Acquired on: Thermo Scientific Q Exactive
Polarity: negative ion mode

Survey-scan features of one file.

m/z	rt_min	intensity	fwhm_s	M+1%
116.973	1.04	8.5e5	2	-
78.959	1.04	7.8e5	3	-
178.973	1.04	6.6e5	3	-
199.805	1.04	5.2e5	4	-
92.928	1.04	4.9e5	4	-
223.020	1.04	4.0e5	2	-
94.925	1.04	3.8e5	4	-
208.935	1.04	3.3e5	2	-
130.957	1.04	3.2e5	2	-
219.175	1.04	3.1e5	6	-
118.970	1.04	3.0e5	2	-
174.992	1.04	2.2e5	2	-
221.053	1.04	2.1e5	4	-
154.940	1.04	1.3e5	3	-
113.989	1.04	5.1e4	2	-
225.113	1.04	3.8e4	2	-
151.005	1.04	3.8e4	4	-
187.861	1.05	4.6e5	3	-
115.004	1.05	4.4e5	2	-
154.928	1.05	3.9e5	3	-
103.004	1.05	3.9e5	2	-
156.991	1.05	3.8e5	2	-
174.947	1.05	3.4e5	3	-
189.858	1.05	3.0e5	3	-
145.051	1.05	1.7e5	2	-
100.986	1.05	5.6e4	3	-
196.994	1.05	7.9e4	5	-
179.038	1.07	7.4e5	6	-
118.994	1.07	9.3e4	7	-
155.063	1.07	6.9e4	8	-
315.254	1.07	6.2e4	3	-
175.061	1.07	5.6e4	3	-
305.023	1.07	5.6e4	3	-
169.062	1.07	5.4e4	4	-
103.015	1.07	5.1e4	7	-
227.093	1.07	5.0e4	3	-
167.108	1.07	4.5e4	8	-
194.082	1.07	4.3e4	8	-
132.868	1.08	8.5e5	2	-
120.017	1.08	5.4e4	39	-
